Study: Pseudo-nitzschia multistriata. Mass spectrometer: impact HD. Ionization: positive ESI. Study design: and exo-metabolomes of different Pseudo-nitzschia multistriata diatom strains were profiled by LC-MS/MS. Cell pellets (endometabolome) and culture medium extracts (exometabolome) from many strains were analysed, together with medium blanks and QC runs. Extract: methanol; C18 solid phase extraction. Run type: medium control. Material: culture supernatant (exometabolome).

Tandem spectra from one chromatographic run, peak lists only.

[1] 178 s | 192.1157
91.018 56
92.022 5
105.037 3
109.032 18
117.037 2
118.033 3
119.018 100
120.019 6
192.116 6

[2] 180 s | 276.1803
105.037 6
117.036 7
119.053 8
131.055 5
145.074 6
159.054 5
173.026 14
193.098 8
201.024 56
219.037 100

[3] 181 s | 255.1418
107.051 46
109.068 98
111.048 48
135.051 36
137.067 53
139.046 65
149.105 100
151.120 68
167.117 71
195.116 82

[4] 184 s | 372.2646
89.023 31
133.035 57
133.055 67
135.051 70
147.052 24
149.068 47
161.070 47
175.087 77
267.143 100
281.160 93

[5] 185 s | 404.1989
91.018 9
93.033 17
105.035 80
106.040 9
119.018 26
119.052 11
121.033 100
122.037 9
123.050 7
199.087 7

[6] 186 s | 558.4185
107.050 11
115.043 16
117.060 18
119.053 12
171.112 12
175.111 14
226.103 12
228.247 100
229.253 35
556.297 13

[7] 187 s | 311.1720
111.011 13
125.029 4
153.028 21
163.086 4
181.027 4
181.098 8
191.084 17
209.096 100
210.100 11
237.093 12

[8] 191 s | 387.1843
83.011 3
147.089 5
174.991 100
175.995 6
193.003 11
227.027 6
231.059 10
275.052 13
331.119 39
332.122 6

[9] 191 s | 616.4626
115.043 29
117.058 100
155.043 44
175.107 84
228.248 42
233.154 41
276.179 45
305.161 36
331.123 49
558.013 32

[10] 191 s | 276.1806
136.046 65
137.050 4
164.044 100
165.049 9
177.053 5
204.079 6
219.107 5
220.113 39
221.117 9
276.181 53

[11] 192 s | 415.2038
91.017 3
107.052 9
117.038 2
119.054 100
120.057 11
133.034 3
135.051 17
136.054 3

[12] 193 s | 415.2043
91.019 7
107.052 7
119.054 100
120.058 13
133.035 5
135.050 18
255.216 7
256.219 4
312.277 14
313.281 3

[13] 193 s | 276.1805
97.989 5
136.046 53
137.050 3
164.045 100
165.048 9
174.031 4
220.113 41
221.117 5
230.077 5
276.182 10

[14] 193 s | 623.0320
276.181 23
393.961 16
455.984 17
475.988 25
477.986 34
540.004 100
558.015 32
620.404 25
621.413 19
623.032 97

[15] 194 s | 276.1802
97.989 11
136.046 77
161.069 7
164.045 100
203.064 22
220.113 34
221.117 8
230.077 45
231.080 7
276.182 10

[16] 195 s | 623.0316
331.943 10
393.963 11
413.969 9
455.980 12
475.987 14
477.984 32
540.003 74
558.014 27
621.410 8
623.031 100

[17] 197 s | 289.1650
145.073 12
173.072 9
185.110 8
200.135 4
201.070 9
213.107 16
228.131 12
243.156 100
244.159 16
271.154 17

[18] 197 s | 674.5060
117.058 54
233.155 47
276.178 69
295.176 60
317.159 82
346.121 72
348.121 55
365.141 71
379.198 46
381.135 100

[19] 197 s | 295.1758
119.053 42
121.070 15
133.071 100
135.087 17
147.088 68
161.069 24
163.086 17
175.087 35
193.100 38
209.096 42

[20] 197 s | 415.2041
91.018 7
107.052 26
119.053 100
120.057 18
123.084 10
133.034 13
133.070 7
135.051 15
147.089 7
413.249 11

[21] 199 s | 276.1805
105.036 19
119.054 24
161.070 100
209.111 39
227.088 76
228.091 15
234.168 16
242.113 15
257.137 99
258.137 22

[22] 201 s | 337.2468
87.007 12
89.023 6
101.062 11
103.041 100
104.044 6
119.039 8
145.095 3
147.053 2
175.108 8
181.044 3

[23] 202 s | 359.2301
105.036 82
204.071 16
217.081 25
218.052 24
219.059 20
232.069 19
245.078 73
305.119 15
323.131 31
359.230 100

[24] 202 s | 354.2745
87.007 19
89.023 6
101.062 11
103.041 100
105.036 7
107.037 7
119.017 11
119.039 9
121.068 9
163.107 11

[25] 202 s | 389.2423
105.000 18
105.036 5
119.053 5
133.036 9
174.990 19
211.090 5
315.121 17
387.199 5
387.261 6
389.241 100

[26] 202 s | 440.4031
89.024 10
102.056 14
133.054 12
135.051 7
283.247 67
284.254 10
300.277 11
340.311 100
341.312 20
440.404 30

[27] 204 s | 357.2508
103.042 2
104.044 2
105.000 3
105.036 3
119.054 2
145.073 1
217.082 3
245.080 5
281.117 2
357.250 100

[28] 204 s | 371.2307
104.998 3
123.086 3
174.991 4
313.221 5
315.121 3
324.313 41
325.318 7
369.251 3
369.373 5
371.231 100

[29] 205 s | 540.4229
81.032 4
102.057 12
123.085 17
124.090 3
283.249 41
284.252 8
340.310 100
341.313 25
366.329 5
540.423 16

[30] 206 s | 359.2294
91.018 5
93.034 3
95.050 4
105.037 3
123.085 3
217.081 3
268.282 3
279.218 3
357.251 37
359.230 100

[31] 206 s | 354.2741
87.006 24
103.041 100
121.070 28
123.047 13
123.086 12
133.033 16
133.073 12
149.068 12
175.086 18
235.055 14

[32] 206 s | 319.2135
95.050 22
147.089 18
149.106 18
151.082 20
173.109 18
272.186 21
273.202 27
300.181 100
301.188 21
319.214 22

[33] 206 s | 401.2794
121.071 6
147.087 5
167.970 8
189.106 4
227.030 4
311.280 24
343.118 6
399.243 6
399.295 4
401.280 100

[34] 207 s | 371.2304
95.051 7
109.068 7
121.069 7
123.049 7
123.084 5
149.105 5
231.065 5
324.313 35
325.315 10
371.232 100

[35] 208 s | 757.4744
133.056 1
177.088 1
277.199 1
278.204 1
375.205 1
757.474 100

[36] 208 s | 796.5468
133.056 21
177.087 21
233.172 30
277.200 32
375.204 42
419.233 35
420.233 15
793.533 100
794.533 65
796.552 87

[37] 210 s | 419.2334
93.034 5
133.073 4
143.041 6
146.953 35
203.022 10
221.033 25
321.133 57
322.138 5
416.297 5
419.233 100

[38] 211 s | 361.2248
93.034 1
105.000 1
119.053 1
121.032 1
133.072 1
135.087 1
163.049 1
249.091 3
359.229 10
361.225 100

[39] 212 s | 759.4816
133.056 7
179.111 7
361.225 100
362.227 10
375.195 6
399.244 6
405.249 26
406.258 6
421.225 48
757.482 12

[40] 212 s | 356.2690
93.032 11
103.042 22
104.999 12
107.053 11
109.068 17
121.033 44
121.067 13
174.991 100
227.107 13
231.059 31

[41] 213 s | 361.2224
110.975 5
117.037 4
128.988 100
129.992 5
138.973 17
156.986 8
185.058 17
186.061 4
359.231 45
361.224 36

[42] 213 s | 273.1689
157.075 20
185.073 10
197.110 15
212.135 19
225.108 44
227.160 11
240.133 41
255.157 100
256.160 18
273.170 13

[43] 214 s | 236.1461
121.071 3
164.044 4
179.068 3
190.065 3
206.097 42
207.099 4
220.114 44
221.121 85
222.122 8
236.146 100

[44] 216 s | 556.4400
89.023 22
102.057 13
123.086 15
133.057 32
283.249 39
340.309 100
341.313 30
553.361 69
554.358 20
554.438 19

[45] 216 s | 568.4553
102.056 14
123.085 19
311.282 37
312.284 9
368.342 100
369.347 24
370.350 4
394.363 7
565.335 4
568.457 20

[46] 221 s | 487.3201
121.069 1
319.123 1
385.282 1
429.312 14
430.318 3
431.319 1
485.340 2
487.320 100

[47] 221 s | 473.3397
121.033 1
165.066 1
249.130 1
305.234 1
473.340 100

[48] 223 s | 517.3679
109.067 1
121.033 1
133.035 1
133.055 1
165.067 1
261.208 1
359.193 1
515.286 1
515.345 1
517.368 100

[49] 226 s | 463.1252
223.044 58
224.044 10
225.024 54
226.023 13
281.036 8
284.995 14
299.048 100
300.049 22
301.046 14
355.059 8

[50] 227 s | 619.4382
331.941 5
393.962 7
413.970 7
415.966 7
455.981 5
475.991 10
477.984 13
540.003 37
558.015 14
619.439 100

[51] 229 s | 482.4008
89.023 48
117.038 6
133.056 100
134.061 6
145.070 10
151.070 5
177.086 22
195.107 6
239.130 12
283.161 35

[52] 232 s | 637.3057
147.089 10
337.012 44
393.078 45
394.082 7
469.112 11
525.177 46
526.180 13
581.242 100
582.245 32
637.306 22

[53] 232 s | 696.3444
337.013 10
393.078 17
525.177 24
526.180 6
581.241 100
582.245 30
637.306 51
638.309 21
659.288 45
660.290 7

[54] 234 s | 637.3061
337.011 44
341.200 21
393.077 54
525.180 39
581.241 93
582.247 33
621.309 32
634.457 100
635.462 44
637.305 25

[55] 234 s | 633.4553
293.209 2
337.016 6
393.080 7
495.212 2
497.232 3
525.179 7
581.242 15
582.245 2
631.409 2
633.454 100

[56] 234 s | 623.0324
393.964 19
413.971 14
433.146 16
455.981 18
475.989 25
477.983 32
540.003 95
558.014 34
621.308 60
623.031 100

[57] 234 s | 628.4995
89.023 46
106.052 23
133.055 100
177.087 56
221.117 17
279.091 17
293.211 17
353.172 25
415.246 36
611.475 23

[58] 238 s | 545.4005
226.031 6
253.099 3
286.993 3
288.992 6
299.051 4
360.072 3
361.045 3
543.323 6
543.385 18
545.401 100

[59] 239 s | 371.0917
73.007 17
266.983 29
268.962 40
283.016 27
284.995 96
285.995 20
299.048 52
300.049 18
303.009 24
369.288 100

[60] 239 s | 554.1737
223.043 81
224.046 32
225.025 40
284.995 54
299.047 100
300.048 21
303.007 14
355.059 77
356.059 30
357.062 18
